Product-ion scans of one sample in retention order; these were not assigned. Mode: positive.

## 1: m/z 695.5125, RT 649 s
157.1263:22 313.2034:25 380.2440:23 395.2584:22 409.2682:37 424.2751:25 482.3189:31 511.3383:22 563.3716:29 569.3820:30 648.1105:30 691.7161:23 691.9915:44 692.1317:25 692.2257:34 692.4719:100 692.7986:43 692.9568:87 693.1320:27 693.2120:42 693.4617:77 693.7123:32 693.9450:28

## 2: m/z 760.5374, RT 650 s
489.3307:27 497.3246:31 715.2438:30 757.5107:94 757.7658:97 758.0131:100 758.2803:50 758.5227:38

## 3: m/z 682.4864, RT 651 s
115.0812:12 117.0949:9 186.1263:13 313.1968:9 389.2553:12 438.2908:11 447.2937:10 460.3079:11 467.3140:11 489.3195:9 496.3319:9 505.3382:11 525.3527:9 583.3990:10 665.4420:10 667.6949:10 678.9478:40 679.1998:11 679.4659:56 680.0892:11 680.4696:100 680.7161:93 680.9693:96

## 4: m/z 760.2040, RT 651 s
682.7973:37 757.5079:87 757.7674:93 758.0140:100 758.2573:65 758.5082:32

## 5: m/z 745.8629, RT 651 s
410.7656:39 696.7948:64 697.1462:84 726.4958:50 742.5159:100 743.5183:56

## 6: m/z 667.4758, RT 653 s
226.9527:37 389.2567:55 438.2914:33 467.8088:36 496.3473:33 648.1101:100 648.4518:33 648.7793:74 649.1130:40 664.4389:75 665.4099:43 665.4406:41

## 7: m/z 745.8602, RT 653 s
411.2602:79 697.1490:100 742.5114:98

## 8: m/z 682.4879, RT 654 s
117.0968:8 375.2358:8 389.2551:13 402.2596:20 431.2771:15 433.2798:13 438.2900:8 447.2995:11 460.3060:12 489.8227:12 491.3152:8 505.3213:8 547.3638:9 563.3798:10 621.4130:15 678.9588:9 679.4555:42 680.4077:9 680.4661:64 680.7178:100 680.8472:9 680.9669:76

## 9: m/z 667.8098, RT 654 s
108.0888:54 215.1487:37 380.2482:52 380.7500:47 447.2915:74 467.3096:42 525.3481:35 621.4158:42 648.1033:52 648.4429:100 648.7813:38 664.4340:36 665.4356:37 665.9558:36 666.1251:38

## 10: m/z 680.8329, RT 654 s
117.0945:24 158.9670:19 216.9231:20 380.7483:15 431.2818:18 433.2775:25 438.2974:18 447.2953:29 460.3033:29 460.8060:26 467.8093:15 525.3568:28 549.3707:16 563.3811:22 612.4125:18 677.4581:100 677.7924:44 678.1329:21 678.4503:65 678.6972:22 678.9525:28

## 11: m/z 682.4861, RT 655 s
117.0953:29 313.1979:10 351.2330:11 375.2303:10 380.2369:10 389.2524:18 402.2528:18 447.2943:14 460.3067:13 489.3187:10 496.3340:11 505.3211:13 518.3486:13 563.3693:12 621.4206:10 665.4401:13 679.4532:30 680.4655:79 680.7222:78 680.9690:100

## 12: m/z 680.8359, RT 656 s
117.0944:40 218.9246:24 313.1998:29 373.2417:46 389.2480:26 402.7609:27 409.2621:37 433.2770:33 447.2890:40 460.3011:48 467.3127:30 489.3237:45 496.8294:33 549.3632:30 612.4127:33 621.4265:25 665.4447:27 677.4564:100 677.7935:77 677.9594:32 678.4489:58 678.6962:43 678.9515:27

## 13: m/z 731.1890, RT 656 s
158.9691:56 380.2477:52 438.2930:57 504.3262:50 505.3382:53 693.7004:45 711.8174:48 712.1429:49 727.4957:60 728.0098:55 728.2491:87 728.3445:62 728.5051:64 728.7507:73 728.8684:45 729.0020:100 729.1542:53

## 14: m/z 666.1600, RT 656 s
117.0928:15 157.1047:16 331.2107:25 342.2212:15 342.7227:17 380.2509:19 389.2524:26 409.2664:17 409.7744:24 438.2928:18 447.2917:23 467.3072:21 496.8338:17 505.3365:25 506.3369:15 525.3597:21 621.4197:28 662.4556:24 662.7026:80 662.7862:43 662.9557:100 663.1206:59 663.2036:71 663.4307:85 664.4301:39

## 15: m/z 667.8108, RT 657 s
117.0945:77 186.1283:46 389.2499:90 409.2756:62 409.7714:40 438.2928:100 438.7915:55 447.2912:97 448.3018:51 467.3119:92 496.8412:39 505.3353:52 525.8513:41 554.3777:53 563.3722:54 621.4111:46 651.7109:50 664.4398:56 666.0895:39

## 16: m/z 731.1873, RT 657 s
117.0976:29 186.1213:28 417.2726:37 438.2888:37 438.7907:30 453.2928:39 504.3308:39 505.3289:29 569.3851:30 682.7942:57 710.7248:28 728.0016:73 728.5042:100 728.7487:30 729.0060:47 729.1537:32

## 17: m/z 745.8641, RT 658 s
438.2829:63 439.7821:62 497.3304:100 505.3376:57 533.3533:62 613.4153:66 731.1779:71 742.5317:64

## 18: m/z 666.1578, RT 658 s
117.0950:38 157.1090:33 186.1272:28 380.2484:45 389.2527:26 409.2654:79 438.2901:74 438.7918:28 447.2927:41 467.3071:56 496.3326:46 496.8289:29 505.3303:40 563.3805:36 621.4214:64 622.4281:23 662.4843:23 662.7096:100 662.7877:63 662.9559:73 663.1182:54 663.1985:46 663.4456:91 663.7862:36 664.4380:41

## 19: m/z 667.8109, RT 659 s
117.0956:70 380.2493:57 389.2535:100 409.2650:64 438.2935:96 438.7923:38 447.2976:57 467.3072:53 467.8168:37 496.3313:63 505.3363:58 525.8582:36 563.3810:40 621.4174:60 622.4225:44

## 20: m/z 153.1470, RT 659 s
96.0855:6 108.0890:5 109.0814:11 136.0951:6 151.1263:9 153.1433:100

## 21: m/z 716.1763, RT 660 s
99.0855:44 117.0951:46 175.1376:44 216.9247:55 447.2959:98 453.3030:77 667.4480:47 667.7908:71 668.1286:76 671.2022:48 693.4523:46 696.8138:58 713.4905:94 713.8096:56 714.4848:100

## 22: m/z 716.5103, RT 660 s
117.0938:25 366.2334:34 366.7355:24 395.2540:40 409.2661:27 409.7744:28 424.2678:29 438.8064:24 447.2966:31 511.3406:28 627.4270:24 667.4606:47 667.7866:100 668.4458:30 699.2382:39 713.5046:24 713.7395:26 714.4918:34 714.9877:45

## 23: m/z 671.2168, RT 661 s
667.4556:24 667.7905:100 668.1252:92 668.4589:41 668.7926:14 669.1259:5

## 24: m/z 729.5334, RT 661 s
117.0944:42 226.9553:45 417.2688:39 446.2882:66 463.2819:34 505.3386:39 525.8608:34 533.3438:46 562.3801:40 709.9830:47 710.2444:40 710.9790:32 725.8141:100 726.1488:65 726.5025:85 726.8221:81 727.9929:65

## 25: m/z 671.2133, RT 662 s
667.4561:19 667.7897:100 668.1241:85 668.4592:39 668.7932:14 669.1272:5

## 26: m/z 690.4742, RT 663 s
226.9536:5 409.2753:5 667.4539:89 667.7073:7 667.7916:100 668.1232:67 668.4571:28 668.8058:9 670.9504:5 671.2035:6 671.4403:13 671.6814:7 686.7965:18 687.1398:12 687.4737:24 687.8058:9 687.9655:25 688.1396:9 688.2182:42 688.4680:54 688.7225:16 688.9639:10

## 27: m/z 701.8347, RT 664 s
176.0720:14 226.9527:15 380.2489:9 681.9672:15 682.1121:10 682.1943:13 682.4688:27 698.4960:12 698.9738:70 699.2289:100 699.4788:94 699.7327:41 699.9839:34 700.1613:16 700.2313:16

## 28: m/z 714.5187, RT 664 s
216.9260:30 313.1982:40 380.2545:53 389.2538:31 424.2786:43 453.2965:59 467.3076:34 679.4550:33 692.1273:30 696.7178:32 698.9644:30 699.4702:37 706.1464:32 710.9861:34 711.4995:100 711.8127:59 712.4828:49

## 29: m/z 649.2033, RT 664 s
158.9670:28 226.9538:32 554.3773:24 613.4059:27 645.6818:45 646.4635:85 646.9677:56 647.2020:22 647.4436:100

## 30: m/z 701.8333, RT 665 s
87.0505:8 108.0879:8 132.1068:8 226.9539:15 344.2240:9 389.2525:8 402.7611:8 438.2964:14 496.8401:10 547.3616:8 554.3746:9 621.4305:11 665.4359:10 682.2050:8 682.4755:8 698.9811:47 699.1467:11 699.2237:100 699.4806:83 699.7298:45 699.9811:29 700.2200:9

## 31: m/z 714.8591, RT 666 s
158.9700:77 216.9258:57 371.2436:80 389.2556:57 395.2534:68 402.2550:69 409.2676:100 431.2902:66 453.2964:66 453.7998:61 482.3203:69 525.3510:57 651.4240:84 699.4783:69 711.4906:69 711.8204:92 712.4875:64

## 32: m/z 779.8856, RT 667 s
216.9300:100

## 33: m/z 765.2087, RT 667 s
226.9540:96 762.5194:100

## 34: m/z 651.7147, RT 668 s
525.3459:7 648.1051:7 648.4539:10 648.7784:7 648.9301:75 649.1003:6 649.1818:100 649.3159:6 649.4362:96 649.6855:54 649.9332:25 650.1878:16

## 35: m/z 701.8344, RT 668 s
90.9825:11 99.0856:16 158.9687:10 175.1314:11 216.9275:10 375.2379:9 389.2466:13 402.2573:16 409.2686:16 431.2949:11 433.2789:12 438.2941:10 467.8072:10 497.3338:9 518.3446:13 518.8479:10 563.3786:11 679.4616:15 698.4832:10 698.7559:9 698.8380:9 698.9742:53 699.2234:81 699.4775:100 699.7307:41 699.9756:46 700.1514:10 700.2064:12

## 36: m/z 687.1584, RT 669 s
186.1285:37 389.2521:35 409.2695:23 447.2930:37 467.3091:52 525.3570:24 667.4684:30 667.7900:59 668.1312:31 671.2020:27 671.9540:23 685.4619:100

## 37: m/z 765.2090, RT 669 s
216.9242:95 716.5000:100

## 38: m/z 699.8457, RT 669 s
179.1176:10 226.9577:10 375.2368:10 380.2483:10 409.7747:12 448.3009:10 467.8065:19 489.3287:10 496.3283:10 505.3300:11 525.3502:13 550.3649:9 554.3802:10 634.4189:11 682.4526:12 696.4636:49 696.7161:100 696.9684:40 697.1502:22 697.2211:26 697.4808:29 697.8141:14 698.0068:12

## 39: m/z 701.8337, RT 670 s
117.0958:19 170.0318:9 226.9543:21 344.2211:11 402.2584:12 438.2926:15 438.7887:14 460.3005:17 467.3103:14 518.3336:10 518.8499:11 547.8564:12 554.3743:10 563.3698:13 621.4255:15 665.4492:13 679.4595:16 687.1505:14 688.2038:10 698.9797:48 699.2311:100 699.4811:74 699.7229:26 699.9778:23

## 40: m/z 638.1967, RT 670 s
184.9814:53 216.9279:90 226.9557:64 634.9218:61 635.4174:100 635.7657:62 636.4285:60

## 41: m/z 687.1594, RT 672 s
331.2194:19 351.2203:20 409.2676:25 424.2787:18 438.2907:40 438.7908:22 447.2984:25 467.3112:48 467.8114:22 496.3373:23 505.3323:32 525.3542:38 563.3813:22 621.4178:25 667.4533:19 667.7897:21 679.4589:27 685.4542:100

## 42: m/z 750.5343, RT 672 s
117.0947:30 409.2622:24 431.2838:28 701.8254:28 747.0124:100 747.2694:32 747.4991:49 748.5350:43

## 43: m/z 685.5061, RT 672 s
158.9690:44 175.1362:36 216.9270:36 313.2024:44 380.2467:58 389.2570:51 409.2667:45 447.2935:58 467.3117:80 496.3324:51 497.3276:42 505.3372:58 525.3546:100 554.3710:42 563.3761:40 621.4233:36 679.4762:44 682.1332:39 682.2049:58 682.4646:93

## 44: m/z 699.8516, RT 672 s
99.0860:8 226.9555:18 313.2000:8 380.2436:9 402.2665:13 409.2780:8 431.2866:8 467.3105:9 518.8467:8 563.3824:11 621.4219:8 679.4590:9 680.4691:10 685.4596:7 685.7115:16 685.9627:10 696.4659:58 696.7136:100 696.8085:16 696.9623:79 697.1302:10 697.2244:37 697.4788:33 697.7137:20

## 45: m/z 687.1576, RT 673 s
117.0954:15 351.2281:12 371.2437:16 380.2496:13 389.2516:22 409.2681:26 438.2945:15 438.7898:12 447.2984:22 467.3128:15 467.8149:15 496.3361:32 496.8333:29 525.3527:12 563.3796:25 621.4199:23 679.4592:23 685.3777:14 685.4595:100

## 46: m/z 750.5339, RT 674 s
409.7780:52 417.2664:51 446.2924:51 687.1316:44 701.8191:73 702.1483:54 736.0118:46 746.7548:92 746.9995:71 747.2593:69 747.5063:100 748.5288:81 748.6303:45

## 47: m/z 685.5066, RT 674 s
313.2012:69 380.2484:68 389.2507:80 409.2739:72 438.7897:40 447.2935:97 467.3117:80 467.8170:45 496.3355:75 505.3412:54 525.3500:50 563.3802:59 621.4182:100 679.4566:72 682.1375:43 682.1977:38 682.4638:50 682.8000:52 683.1358:49 683.4728:50

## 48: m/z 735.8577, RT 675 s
186.1259:66 226.9526:66 351.2281:67 525.3516:82 686.8058:100 687.1448:67 687.4871:88 716.1808:66 716.4982:67 720.7426:68 733.2432:83

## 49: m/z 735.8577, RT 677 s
175.1384:53 226.9559:82 395.2628:52 453.2960:46 540.8623:53 583.3934:47 686.8073:100 687.1588:66 687.4756:89 709.4727:45 732.9849:71 733.5173:49

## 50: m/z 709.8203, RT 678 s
158.9670:4 216.9255:5 226.9561:5 467.3060:4 686.8076:73 686.9684:5 687.1400:100 687.4732:55 687.8109:28 688.0814:4 688.1470:5 688.4852:4 696.7130:4 706.1501:8 706.2300:6 706.4839:14 706.8121:11 707.1672:9 707.3290:4 707.4819:15 707.7101:7 707.9695:10 708.2241:11

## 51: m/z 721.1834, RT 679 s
563.3811:34 701.4777:100 701.8034:61 702.1480:88 717.4952:62 718.4771:50 718.7380:60 719.2318:57 719.5007:49

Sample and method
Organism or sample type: Mus musculus
Instrument: impact
Infection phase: post
Health: Chagas disease (infected)
Time: day 90 post-infection
Extract: 50% methanol
Material: feces
Method: LC-MS C18 positive ESI, maXis Impact
Latitude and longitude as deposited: 32.84 N, 117.26 W
Treatment: Trypanosoma cruzi infection (CL+Luc)
Keywords: Chagas, fecal, Trypanosoma cruzi
